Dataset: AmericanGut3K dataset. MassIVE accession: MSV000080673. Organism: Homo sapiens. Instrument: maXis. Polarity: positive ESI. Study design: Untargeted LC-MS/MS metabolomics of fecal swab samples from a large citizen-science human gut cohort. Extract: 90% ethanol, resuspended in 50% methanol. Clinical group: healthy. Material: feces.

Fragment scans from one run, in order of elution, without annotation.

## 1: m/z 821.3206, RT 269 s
79.0556 / 4
118.9928 / 6
121.1040 / 4
150.0186 / 4
193.0463 / 4
236.0551 / 4
269.1273 / 4
325.1260 / 4
363.1556 / 5
367.0189 / 6
373.1315 / 5
385.0963 / 13
386.0919 / 8
387.0872 / 4
401.1624 / 4
417.2045 / 4
431.0879 / 4
455.2134 / 4
459.1195 / 4
473.1231 / 4
507.0206 / 5
519.1879 / 5
606.8129 / 7
643.3822 / 4
643.9473 / 5
656.3057 / 4
697.2905 / 4
801.3402 / 6
807.4687 / 4
817.2302 / 4
817.3243 / 4
817.3751 / 10
818.3735 / 7
818.4077 / 5
819.7414 / 5
821.3226 / 100

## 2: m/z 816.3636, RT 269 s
86.0963 / 8
133.0813 / 21
180.8977 / 7
193.0490 / 50
221.1316 / 8
237.0734 / 20
281.0946 / 8
283.1596 / 14
292.9768 / 9
293.8718 / 10
312.9527 / 10
351.1552 / 7
359.0720 / 12
385.0907 / 100
386.0977 / 16
418.2957 / 9
422.1280 / 7
429.1256 / 13
430.1252 / 8
473.1483 / 16
517.1707 / 7
538.7985 / 7
611.0156 / 7
613.3940 / 8
636.9838 / 7
705.1031 / 7
706.9448 / 8
711.3004 / 12
759.3856 / 9
791.9849 / 10
798.2535 / 10
800.3546 / 10
812.3170 / 9
813.3605 / 8
814.2946 / 10
816.3615 / 48

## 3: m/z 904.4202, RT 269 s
89.0638 / 14
154.0479 / 10
177.1161 / 10
178.1146 / 9
183.1160 / 18
193.0484 / 26
202.1516 / 9
213.1609 / 11
215.0322 / 23
283.1807 / 10
297.0354 / 9
300.9251 / 9
310.1955 / 9
333.1767 / 9
359.0748 / 14
365.8974 / 11
385.0887 / 100
386.0890 / 32
429.1189 / 37
430.1264 / 9
451.2253 / 13
462.3099 / 9
473.1446 / 35
474.1357 / 9
494.3128 / 10
506.0443 / 14
506.9752 / 15
517.1818 / 11
539.5710 / 11
551.0670 / 13
561.3452 / 12
590.2539 / 9
708.4611 / 14
772.2548 / 10
888.3598 / 13
904.4125 / 47

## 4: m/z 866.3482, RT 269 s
133.0876 / 10
178.1155 / 13
189.0446 / 12
193.0091 / 10
193.0516 / 16
221.0817 / 10
247.0254 / 10
285.1476 / 8
303.1977 / 8
331.2399 / 10
346.1775 / 12
369.0870 / 8
387.1075 / 19
526.6271 / 13
535.0917 / 15
561.1974 / 13
580.1291 / 8
633.0402 / 10
634.9842 / 8
650.9493 / 8
672.1846 / 18
673.3231 / 16
733.2788 / 11
755.2267 / 10
766.4434 / 15
773.2367 / 13
785.3440 / 8
811.2796 / 10
826.6379 / 9
829.3943 / 8
848.8372 / 9
862.2802 / 8
863.3008 / 9
863.4623 / 8
864.3795 / 9
866.3464 / 100

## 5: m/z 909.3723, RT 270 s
109.8903 / 6
178.1142 / 5
185.1789 / 6
193.0501 / 12
202.1280 / 8
227.1445 / 5
237.0774 / 7
292.9966 / 6
297.0409 / 5
298.7063 / 5
344.0871 / 6
360.0790 / 5
363.1658 / 5
385.0993 / 9
386.1013 / 15
387.1016 / 10
397.1822 / 6
420.1600 / 5
463.1676 / 6
473.1461 / 4
490.0948 / 5
507.3087 / 7
550.2115 / 5
614.2578 / 5
670.6009 / 6
683.2094 / 5
717.3505 / 7
724.3103 / 7
888.3730 / 7
889.3892 / 8
905.4055 / 7
905.4399 / 8
905.5264 / 5
907.2186 / 6
907.3629 / 5
909.3790 / 100

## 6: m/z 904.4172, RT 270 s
169.0645 / 9
169.0854 / 8
175.0961 / 9
193.0512 / 24
203.1342 / 10
213.1122 / 8
237.0737 / 7
279.2085 / 10
287.1434 / 11
317.9950 / 10
325.1909 / 8
332.3369 / 9
341.0706 / 8
385.0918 / 100
386.0930 / 27
400.3639 / 8
420.1574 / 13
429.1169 / 32
430.1064 / 10
473.1440 / 11
515.1950 / 10
517.1667 / 9
539.1225 / 12
587.1002 / 8
612.3333 / 12
647.2861 / 7
667.2303 / 12
698.6062 / 8
750.6901 / 8
773.4526 / 8
874.6371 / 7
887.4254 / 8
900.3168 / 10
901.3157 / 8
901.5895 / 9
904.4258 / 74

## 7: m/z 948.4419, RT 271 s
89.0602 / 42
131.0682 / 18
149.0197 / 18
157.0241 / 17
175.9058 / 15
183.1166 / 19
193.0492 / 55
213.0409 / 16
215.0092 / 16
237.0777 / 15
352.1605 / 16
385.0888 / 100
386.1646 / 15
393.1708 / 14
429.1163 / 44
457.0154 / 17
473.1382 / 42
474.1573 / 14
475.2201 / 19
497.3047 / 15
517.1639 / 26
538.1642 / 16
539.1860 / 18
551.3115 / 16
561.2702 / 23
622.7643 / 19
623.9758 / 18
656.6172 / 19
711.3017 / 19
725.2145 / 16
738.8976 / 18
750.2706 / 16
772.2322 / 16
800.9307 / 17
826.3876 / 25
926.9024 / 15

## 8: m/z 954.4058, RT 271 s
117.0729 / 18
147.0810 / 22
157.0791 / 26
174.1390 / 23
193.0506 / 20
214.9827 / 21
260.1537 / 24
294.1814 / 23
325.0963 / 35
348.2132 / 25
360.0806 / 18
378.8360 / 18
385.0889 / 37
395.1855 / 20
397.0964 / 23
429.1350 / 21
456.1830 / 27
477.1724 / 18
521.0070 / 19
596.3477 / 21
609.8072 / 26
633.3387 / 26
675.3318 / 19
716.2621 / 20
733.4323 / 21
806.8904 / 26
832.9215 / 21
891.8313 / 21
906.2827 / 24
925.2729 / 26
932.7635 / 30
950.4802 / 19
951.4741 / 23
951.6978 / 19
952.8074 / 23
954.4044 / 100

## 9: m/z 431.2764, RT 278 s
81.0605 / 2
92.0563 / 1
95.0497 / 2
131.0848 / 2
157.0874 / 2
167.1053 / 2
171.1050 / 2
188.1048 / 2
195.1167 / 2
211.1580 / 3
239.0872 / 1
239.1219 / 1
240.2299 / 2
243.1664 / 1
244.1042 / 1
250.1520 / 1
255.1765 / 2
260.1369 / 1
269.1376 / 2
300.1299 / 1
311.8704 / 2
317.1428 / 2
324.1208 / 1
337.9539 / 2
355.2612 / 2
356.2039 / 1
356.2604 / 2
371.1623 / 2
374.2590 / 2
374.2960 / 1
399.0910 / 2
409.1940 / 2
411.2189 / 2
412.2216 / 1
413.2244 / 1
431.2757 / 100

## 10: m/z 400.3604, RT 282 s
109.0634 / 7
113.9620 / 7
115.9571 / 5
116.0605 / 6
131.9727 / 4
133.9673 / 13
145.0992 / 6
158.1195 / 5
168.9794 / 5
175.1492 / 4
201.1311 / 5
201.1652 / 7
205.0979 / 4
207.0887 / 8
214.0290 / 5
221.1495 / 10
238.1015 / 5
245.9349 / 4
248.1247 / 9
249.1870 / 6
263.0678 / 8
311.3034 / 5
321.7341 / 4
329.0617 / 4
347.9936 / 9
357.0012 / 8
357.1262 / 6
357.1931 / 6
358.1121 / 4
366.9828 / 5
367.0072 / 11
369.9148 / 4
380.3179 / 4
395.9477 / 4
398.3501 / 10
400.3584 / 100

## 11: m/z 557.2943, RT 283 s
117.0896 / 11
131.0690 / 2
133.0794 / 3
134.0891 / 3
175.1325 / 6
176.0360 / 2
183.0105 / 4
191.1192 / 3
234.1747 / 3
259.1111 / 3
281.8881 / 4
291.2217 / 3
329.1049 / 3
343.1703 / 3
355.2173 / 3
357.2818 / 3
371.0906 / 4
375.2892 / 3
395.1352 / 3
417.2729 / 3
429.1589 / 3
465.2981 / 3
478.2342 / 5
499.2285 / 3
500.2586 / 3
512.9327 / 3
529.9704 / 4
539.3341 / 3
541.3810 / 5
541.4175 / 5
542.4069 / 4
543.0511 / 3
546.6202 / 2
555.2443 / 7
555.2935 / 7
557.2943 / 100

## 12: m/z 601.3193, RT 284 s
85.0616 / 4
102.0681 / 4
117.0511 / 5
123.0812 / 5
133.0877 / 4
143.0462 / 4
161.0917 / 4
165.0552 / 4
185.0302 / 4
186.9937 / 8
188.1035 / 5
197.1295 / 4
199.1138 / 5
221.0813 / 4
227.1444 / 4
239.1788 / 5
268.9169 / 4
276.0867 / 4
318.2162 / 4
327.2122 / 4
341.1852 / 4
385.1688 / 4
413.2610 / 5
420.2042 / 4
423.9067 / 4
467.2147 / 4
467.2509 / 4
518.9715 / 4
532.9813 / 4
563.6480 / 4
587.2315 / 4
592.2769 / 7
599.2656 / 15
599.3056 / 11
599.7717 / 7
601.3203 / 100
